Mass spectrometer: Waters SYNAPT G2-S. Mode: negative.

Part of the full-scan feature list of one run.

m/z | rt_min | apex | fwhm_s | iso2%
163.941 | 0.43 | 4.6e2 | 16 | -
400.906 | 0.63 | 6.0e2 | 32 | -
225.007 | 0.77 | 1.8e3 | 12 | -
145.062 | 0.77 | 7.2e2 | 41 | -
284.991 | 0.77 | 7.0e2 | 29 | -
115.003 | 0.85 | 1.7e3 | 17 | -
145.014 | 0.85 | 1.3e3 | 20 | -
180.912 | 0.85 | 6.6e2 | 74 | -
203.997 | 0.99 | 1.8e3 | 24 | -
397.003 | 0.99 | 9.9e2 | 37 | -
180.034 | 0.99 | 9.4e2 | 24 | -
251.903 | 0.99 | 7.8e2 | 15 | -
151.887 | 0.99 | 7.8e2 | 15 | -
168.890 | 0.99 | 7.5e2 | 15 | -
270.829 | 0.99 | 7.4e2 | 15 | -
363.880 | 1.05 | 1.9e3 | 17 | -
236.970 | 1.05 | 1.9e3 | 25 | -
353.073 | 1.05 | 1.6e3 | 20 | -
213.002 | 1.05 | 1.4e3 | 25 | -
199.941 | 1.05 | 1.1e3 | 15 | -
354.933 | 1.05 | 7.7e2 | 17 | -
379.996 | 1.05 | 6.9e2 | 20 | -
196.885 | 1.05 | 6.1e2 | 15 | -
212.003 | 1.05 | 4.2e2 | 44 | -
314.940 | 1.11 | 1.8e3 | 24 | -
170.046 | 1.11 | 9.4e2 | 32 | -
446.030 | 1.11 | 8.6e2 | 17 | -
187.025 | 1.19 | 2.0e3 | 13 | -
258.061 | 1.19 | 9.5e2 | 17 | -
115.041 | 1.19 | 8.9e2 | 21 | -
101.025 | 1.33 | 1.9e3 | 24 | -
287.076 | 1.33 | 8.0e2 | 20 | -
462.071 | 1.33 | 5.9e2 | 24 | -
168.030 | 1.39 | 1.1e3 | 49 | -
186.929 | 1.39 | 6.7e2 | 24 | -
230.067 | 1.47 | 1.1e3 | 20 | -
229.069 | 1.52 | 1.9e3 | 24 | -
172.061 | 1.52 | 1.8e3 | 25 | -
174.956 | 1.52 | 1.5e3 | 32 | -
311.038 | 1.58 | 1.8e3 | 28 | -
